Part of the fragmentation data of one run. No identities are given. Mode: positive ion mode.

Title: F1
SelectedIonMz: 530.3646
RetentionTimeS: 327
mz_values: [105.0701,133.0864,136.1170,175.1061,228.1268,256.2099,275.1405,287.2039,289.1101,323.2734,326.1521,440.0380,498.2551,530.3613]
intensity_values: [41,44,39,37,34,35,43,33,42,46,34,34,46,100]

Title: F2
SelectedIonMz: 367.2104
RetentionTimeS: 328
mz_values: [93.0696,148.1195,187.1447,206.1445,221.1431,227.2106,257.1877,308.1249,321.2118,322.2138,331.2582,352.8584,365.1858,365.2681]
intensity_values: [14,19,15,16,15,16,17,16,100,38,14,15,16,20]

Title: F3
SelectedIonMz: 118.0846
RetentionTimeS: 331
mz_values: [118.0150,118.0846,118.1220]
intensity_values: [12,100,6]

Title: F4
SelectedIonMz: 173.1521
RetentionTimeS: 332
mz_values: [89.0539,92.0546,101.0606,103.0770,117.0880,130.9275,131.9056,131.9414,132.0032,133.9353,149.9363,150.0263,173.1500]
intensity_values: [2,9,12,16,15,2,10,13,12,11,8,9,100]

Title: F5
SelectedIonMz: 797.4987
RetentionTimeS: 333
mz_values: [187.1102,321.1771,339.1924,339.2546,340.1962,380.2169,381.2317,441.2343,479.2760,481.2893,482.2997,483.3078,596.7126,797.5035]
intensity_values: [9,30,100,17,18,15,10,10,10,45,14,10,9,17]

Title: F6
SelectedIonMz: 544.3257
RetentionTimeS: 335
mz_values: [89.0575,131.0681,226.1075,228.1189,229.1280,298.1731,304.1643,335.2242,339.1858,343.2637,359.2149,412.0712,472.4866,542.3480]
intensity_values: [5,7,6,100,13,5,6,6,22,6,5,5,7,8]

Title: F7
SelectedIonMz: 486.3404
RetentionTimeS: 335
mz_values: [175.1404,177.1576,217.1009,260.2246,275.1064,315.2172,348.1733,443.3232,453.3056,467.3584,472.3108,476.3025,484.3782,486.3374]
intensity_values: [8,7,6,7,7,7,8,8,7,17,7,7,23,100]

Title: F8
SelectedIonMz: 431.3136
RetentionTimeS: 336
mz_values: [133.0998,187.1467,228.1263,247.1764,301.1253,311.1986,349.1331,364.9487,395.2875,402.3209,408.1474,413.3073,414.3079,428.2755]
intensity_values: [84,73,73,56,76,47,48,50,100,68,50,62,79,49]

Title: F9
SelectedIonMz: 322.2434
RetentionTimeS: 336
mz_values: [121.1004,123.1125,135.1165,193.1206,201.1573,202.1639,257.1984,257.2256,303.1872,303.2319,304.1957,304.2309,305.0153,320.2250]
intensity_values: [13,29,14,31,22,17,13,25,24,100,27,38,13,35]

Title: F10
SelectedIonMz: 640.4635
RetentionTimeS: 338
mz_values: [131.0887,138.0929,234.1295,246.1531,358.2927,402.3216,446.3446,447.3599,475.7353,490.3703,534.3954,595.7791,596.4025,640.4562]
intensity_values: [10,10,13,12,22,32,59,13,13,40,15,10,11,100]

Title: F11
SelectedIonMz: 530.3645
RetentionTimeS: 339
mz_values: [102.0653,103.0751,107.0818,117.0964,175.0915,203.1350,228.1317,233.1392,397.2272,485.0937,525.2895,528.3513,528.3925,530.3664]
intensity_values: [22,16,12,15,11,12,15,11,14,12,16,12,10,100]

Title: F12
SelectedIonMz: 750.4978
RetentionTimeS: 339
mz_values: [113.0575,133.0851,218.1334,277.1636,302.0670,405.2709,438.1826,656.3335,679.4572,713.0322,746.4577,747.4777,748.5596,750.4962]
intensity_values: [13,20,9,9,15,10,10,13,11,9,15,11,18,100]

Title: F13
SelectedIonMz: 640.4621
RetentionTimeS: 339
mz_values: [133.0952,159.1366,193.0476,224.0536,228.1223,255.1469,314.2681,341.2125,345.2065,401.2213,402.3144,622.0264,638.4552,640.4615]
intensity_values: [25,24,28,33,30,27,100,34,27,28,68,26,23,38]

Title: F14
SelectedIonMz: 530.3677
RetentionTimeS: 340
mz_values: [124.0794,185.1130,206.1560,228.1216,235.0383,309.1160,316.2009,327.1956,379.2479,428.3321,433.0642,472.2023,479.2212,530.3668]
intensity_values: [7,6,7,18,6,6,6,6,6,10,7,6,7,100]

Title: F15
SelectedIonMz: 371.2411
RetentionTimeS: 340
mz_values: [148.1166,293.2893,299.2805,327.1914,327.2675,328.2028,335.2166,348.2185,351.2447,354.1333,355.1552,356.2336,369.1695,371.2397]
intensity_values: [12,8,8,12,12,9,8,11,9,9,8,8,17,100]

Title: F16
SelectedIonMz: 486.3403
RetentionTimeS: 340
mz_values: [131.0792,147.1336,177.1099,227.1815,228.1147,251.7960,315.1991,401.2560,434.1928,443.3103,449.1452,467.3557,484.3783,486.3376]
intensity_values: [10,12,10,14,11,10,13,13,10,23,14,15,22,100]

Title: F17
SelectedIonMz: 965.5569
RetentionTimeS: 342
mz_values: [337.1748,338.1777,339.1866,378.2043,651.3627,652.3685,653.3756]
intensity_values: [100,17,4,4,22,7,4]

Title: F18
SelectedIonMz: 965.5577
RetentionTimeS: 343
mz_values: [199.1505,225.0209,294.1818,303.1298,337.1779,375.1996,443.2175,533.2140,547.2046,638.3848,800.6486,807.5925,922.0104,923.0466]
intensity_values: [35,27,26,23,69,25,27,28,48,31,27,25,100,28]

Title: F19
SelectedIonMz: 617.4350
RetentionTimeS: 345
mz_values: [297.2015,298.2044,341.2111,342.2081,343.2233,344.2224]
intensity_values: [100,20,18,6,21,3]

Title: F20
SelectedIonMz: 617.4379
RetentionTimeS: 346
mz_values: [133.0818,140.0651,171.0979,297.2039,297.2295,302.1781,339.1924,340.1899,341.2075,342.2133,343.1801,382.2323,537.3433,614.4287]
intensity_values: [13,15,15,58,16,16,16,21,100,21,19,15,16,17]

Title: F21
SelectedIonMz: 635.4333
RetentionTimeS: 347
mz_values: [101.0568,165.1266,177.1176,227.2015,271.1980,273.2235,299.2034,301.2172,317.2128,318.2064,319.2255,339.2017,633.3806,635.4336]
intensity_values: [18,17,22,29,17,41,24,16,100,26,61,31,38,98]

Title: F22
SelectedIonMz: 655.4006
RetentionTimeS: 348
mz_values: [103.0843,133.0845,319.2450,320.2263,328.1664,339.1922,340.1973,341.2104,342.2081,449.3042,488.0533,507.2925,653.3859,653.4468]
intensity_values: [8,10,8,8,7,100,41,20,16,8,8,8,14,8]

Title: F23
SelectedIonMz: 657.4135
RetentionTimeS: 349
mz_values: [133.0854,323.1960,339.1900,340.1996,341.2064,342.2075,364.2321,382.2303,559.3789]
intensity_values: [4,14,17,4,100,10,4,10,3]

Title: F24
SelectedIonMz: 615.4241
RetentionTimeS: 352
mz_values: [131.0721,133.0878,213.1402,229.2139,293.1967,294.2230,295.1708,297.2014,298.2133,323.2003,333.1694,341.2058,342.2142,368.2592]
intensity_values: [7,14,7,7,9,8,7,57,11,16,7,100,14,8]

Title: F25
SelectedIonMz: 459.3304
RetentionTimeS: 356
mz_values: [117.0545,133.0835,205.1615,209.1157,309.1837,324.7195,363.3136,419.1471,421.3081,456.3253,456.7271,457.2838,457.3310,459.3265]
intensity_values: [5,8,7,6,5,5,10,6,5,6,13,5,11,100]

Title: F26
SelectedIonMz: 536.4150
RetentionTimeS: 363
mz_values: [254.2465,255.2493,492.3876,536.4171]
intensity_values: [100,15,4,25]

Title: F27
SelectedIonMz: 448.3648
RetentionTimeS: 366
mz_values: [229.1638,231.1068,254.2468,255.2427,273.0985,287.0213,287.1424,317.1825,337.1551,389.1427,391.2085,416.7084,446.2821,448.3603]
intensity_values: [7,7,100,7,6,6,6,6,6,6,6,8,11,28]

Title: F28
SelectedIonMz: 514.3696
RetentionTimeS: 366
mz_values: [121.0656,177.1074,187.1431,189.1625,191.1810,193.1207,201.1655,393.3150,411.3315,425.3437,457.3288,471.3430,512.3325,514.3690]
intensity_values: [8,12,16,8,9,10,13,21,13,14,15,61,9,100]

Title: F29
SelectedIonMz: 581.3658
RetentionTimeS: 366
mz_values: [147.1140,179.1349,205.1417,221.1319,229.2092,273.2356,282.1955,294.8187,539.3278,540.3293,569.8583,579.0143,579.3354,581.3625]
intensity_values: [9,9,13,8,10,11,8,10,31,18,10,8,17,100]

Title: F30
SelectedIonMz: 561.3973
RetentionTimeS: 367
mz_values: [123.0241,133.0831,144.0835,195.1225,343.2168,364.1758,466.3983,501.2485,558.3518,558.4051,559.2875,559.3451,559.3735,561.3965]
intensity_values: [3,6,4,5,3,3,3,5,4,6,3,3,7,100]

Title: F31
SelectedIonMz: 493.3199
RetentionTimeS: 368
mz_values: [215.1500,223.1486,249.1819,255.2511,256.2492,295.2522,315.2336,317.0619,365.0936,437.2491,451.2009,456.7410,491.3213,493.3151]
intensity_values: [15,11,14,10,9,10,15,12,12,9,12,9,9,100]

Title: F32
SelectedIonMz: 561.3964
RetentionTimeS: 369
mz_values: [133.0834,177.1106,234.1749,262.1921,277.2162,375.1936,419.2318,448.2520,466.3893,469.3181,501.2392,509.1718,559.3885,561.3989]
intensity_values: [9,4,3,3,9,3,4,4,4,3,3,4,11,100]

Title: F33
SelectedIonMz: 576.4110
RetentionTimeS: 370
mz_values: [133.0862,165.0919,177.1043,233.1877,241.1612,277.2103,347.1658,428.2570,428.3342,429.3333,448.2477,559.3846,560.3885,576.4063]
intensity_values: [15,11,5,16,5,25,6,4,11,8,5,21,18,100]

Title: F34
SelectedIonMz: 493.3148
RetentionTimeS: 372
mz_values: [89.0579,191.1245,216.2079,229.2172,237.1499,240.2286,254.2444,371.2378,415.2857,442.1964,444.3154,451.1999,491.3193,493.3115]
intensity_values: [4,3,4,5,4,4,3,3,6,3,3,5,3,100]

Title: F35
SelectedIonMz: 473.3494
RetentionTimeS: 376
mz_values: [131.9828,133.0854,133.0985,159.1135,217.2255,227.2043,235.2020,289.1917,314.1786,359.2029,377.3258,470.7981,471.3402,473.3440]
intensity_values: [3,5,3,3,4,5,5,4,4,5,11,3,4,100]

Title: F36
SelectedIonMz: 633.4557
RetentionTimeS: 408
mz_values: [133.0850,161.1331,175.1371,219.1224,247.2064,254.2012,254.2492,513.3712,541.2586,553.4493,624.4297,631.4440,631.7283,633.4553]
intensity_values: [5,2,3,2,3,2,2,2,3,4,3,6,3,100]

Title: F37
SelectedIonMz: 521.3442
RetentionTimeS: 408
mz_values: [84.0546,103.0679,133.0818,133.1023,161.1163,177.1095,381.1878,479.3054,481.3725,503.3708,518.3408,518.8452,519.3311,521.3436]
intensity_values: [3,4,5,2,2,4,2,3,4,4,13,4,6,100]

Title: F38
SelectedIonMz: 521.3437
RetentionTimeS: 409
mz_values: [171.1535,172.1710,209.0278,248.0477,287.2553,343.1431,345.2988,443.3399,518.3426,518.4131,518.8373,518.8968,519.3429,521.3423]
intensity_values: [4,4,3,3,4,3,3,3,9,5,11,4,6,100]

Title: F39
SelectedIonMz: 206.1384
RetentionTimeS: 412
mz_values: [77.0819,102.0554,170.1120,188.1255,206.1353]
intensity_values: [10,14,10,15,100]

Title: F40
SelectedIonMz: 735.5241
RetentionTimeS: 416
mz_values: [133.0878,148.0932,237.0783,274.2004,327.2024,345.6868,364.2407,407.2462,437.2297,474.2071,591.3152,699.0506,733.5656,735.5231]
intensity_values: [1,1,1,1,1,1,1,1,1,1,1,1,1,100]

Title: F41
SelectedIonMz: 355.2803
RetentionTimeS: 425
mz_values: [99.0618,113.1316,117.0686,129.0732,142.0709,149.0974,168.1248,235.7908,245.2272,313.2954,331.3022,332.3038,338.3391,355.2777]
intensity_values: [5,5,4,6,5,6,4,5,6,4,26,6,5,100]

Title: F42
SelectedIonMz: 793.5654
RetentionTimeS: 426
mz_values: [77.0399,286.0817,299.6895,338.9995,351.1039,435.4641,471.3014,642.9171,669.1829,791.0073,791.5052,791.5646,791.6063,793.5619]
intensity_values: [1,1,2,1,1,1,1,1,1,1,1,1,1,100]

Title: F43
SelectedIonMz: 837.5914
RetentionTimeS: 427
mz_values: [175.1277,205.1410,306.1626,330.1419,391.2940,403.2349,534.1850,631.4424,733.2213,833.5637,834.5518,835.5828,835.6666,837.5912]
intensity_values: [1,1,2,2,1,2,2,1,1,1,1,6,2,100]

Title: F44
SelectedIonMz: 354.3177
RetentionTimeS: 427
mz_values: [85.0458,91.0563,99.0614,103.0566,113.0761,121.0605,135.0836,147.0833,173.1351,187.1589,313.2889,330.2833,331.3005,354.3183]
intensity_values: [13,16,15,13,17,15,15,17,19,15,32,13,100,68]

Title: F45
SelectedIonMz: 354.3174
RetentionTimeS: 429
mz_values: [89.0392,95.0847,119.0716,131.0799,161.0962,212.1814,295.0055,331.2990,332.2612,332.3003,338.3404,349.3232,350.2950,354.3193]
intensity_values: [12,15,17,17,14,13,15,100,13,14,14,14,14,100]

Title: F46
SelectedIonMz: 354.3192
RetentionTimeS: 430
mz_values: [99.0578,111.0611,113.0744,129.0685,163.1482,228.1278,272.7695,295.2784,308.1358,314.2922,331.3011,332.3090,352.2169,354.3194]
intensity_values: [12,12,11,12,11,11,17,16,11,20,69,53,12,100]

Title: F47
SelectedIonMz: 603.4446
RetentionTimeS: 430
mz_values: [103.0727,145.0868,189.1420,191.1284,203.1351,210.9698,221.1363,247.2120,299.1927,481.3459,508.3102,565.0967,601.4953,603.4447]
intensity_values: [4,2,3,3,3,2,2,3,2,3,3,3,3,100]

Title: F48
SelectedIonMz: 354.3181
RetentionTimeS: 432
mz_values: [89.0463,97.1041,127.0924,131.0829,168.1811,259.0629,269.1946,295.2789,313.2860,314.2949,331.3056,332.3023,333.2924,354.3174]
intensity_values: [15,13,15,14,14,13,14,15,30,19,67,51,11,100]

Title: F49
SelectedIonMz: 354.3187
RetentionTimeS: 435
mz_values: [97.0662,99.0605,100.0648,107.0658,121.0692,147.0795,169.1379,181.2109,290.2332,313.2846,331.2965,333.2992,334.2608,354.3152]
intensity_values: [23,30,16,15,17,17,17,17,15,36,44,18,16,100]

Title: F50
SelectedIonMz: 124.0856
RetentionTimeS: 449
mz_values: [123.0868,124.0871]
intensity_values: [25,100]

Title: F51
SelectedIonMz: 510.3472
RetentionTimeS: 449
mz_values: [85.0960,117.0861,133.0798,166.0874,169.9906,177.1104,177.1356,219.1135,284.1865,345.2865,472.2404,507.3210,507.9777,510.3430]
intensity_values: [9,19,16,12,9,27,9,9,11,9,16,12,12,100]

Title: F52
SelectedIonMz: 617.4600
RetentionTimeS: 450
mz_values: [125.1340,213.1145,255.0576,260.2468,319.2308,440.7580,534.3441,562.3536,570.3988,599.5202,599.8481,615.3926,615.4418,617.4575]
intensity_values: [3,4,3,3,5,4,4,4,4,4,4,4,4,100]

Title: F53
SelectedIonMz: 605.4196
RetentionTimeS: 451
mz_values: [99.0443,129.0879,185.1850,226.2168,274.0701,305.1380,312.9090,327.2159,365.2743,510.3012,515.8943,546.3698,603.4322,603.4914]
intensity_values: [13,16,16,14,14,16,21,13,12,15,12,16,100,18]

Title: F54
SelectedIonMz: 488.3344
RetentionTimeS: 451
mz_values: [83.0440,89.0587,103.0727,133.0851,134.0863,191.1236,199.1410,229.2023,259.1629,358.2237,375.1709,442.3206,460.2086,488.3297]
intensity_values: [12,13,20,16,13,14,12,11,15,13,20,12,14,100]

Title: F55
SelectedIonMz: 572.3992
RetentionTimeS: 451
mz_values: [85.0990,89.0575,117.0881,166.9459,172.1061,208.1501,221.1522,251.1783,323.2230,371.0836,476.2843,503.3669,569.2224,569.8815]
intensity_values: [58,100,82,93,85,88,88,64,69,58,63,64,72,91]

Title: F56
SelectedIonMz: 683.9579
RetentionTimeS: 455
mz_values: [133.0860,177.1072,221.1415,228.1211,275.1653,410.7697,650.4204,650.9178,651.4183,655.9173,680.4166,680.9313,681.4147,683.9499]
intensity_values: [42,35,39,100,41,33,51,51,35,36,44,58,69,44]

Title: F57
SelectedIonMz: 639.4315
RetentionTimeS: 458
mz_values: [89.0586,133.0837,177.1127,221.1392,254.1370,301.2795,357.3368,606.9106,607.9039,636.3964,636.8826,637.3878,637.4460,637.8957]
intensity_values: [57,100,39,64,42,56,42,56,42,70,65,94,43,75]

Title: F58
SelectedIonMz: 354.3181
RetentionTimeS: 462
mz_values: [85.1008,95.0159,129.0698,133.0832,141.1232,187.1221,197.1274,217.0816,243.1420,311.2726,331.2999,332.2966,337.3082,354.3148]
intensity_values: [7,14,6,11,7,8,6,8,8,9,82,8,8,100]

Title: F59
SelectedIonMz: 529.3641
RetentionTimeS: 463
mz_values: [85.1015,89.0577,99.1142,124.0784,133.0820,177.1086,239.1523,277.1674,377.2193,449.3789,525.2855,526.3242,527.4181,529.3561]
intensity_values: [39,82,39,41,99,81,44,43,100,55,50,46,41,57]

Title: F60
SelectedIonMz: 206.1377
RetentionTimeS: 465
mz_values: [103.0772,126.0746,145.1174,171.1180,188.1308,189.1245,190.0947,206.1350]
intensity_values: [10,8,7,7,14,8,6,100]

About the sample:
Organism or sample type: Homo sapiens
Instrument: maXis
Preparation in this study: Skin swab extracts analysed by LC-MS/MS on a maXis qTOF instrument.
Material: skin swab extract
Title: skin swabs
Repository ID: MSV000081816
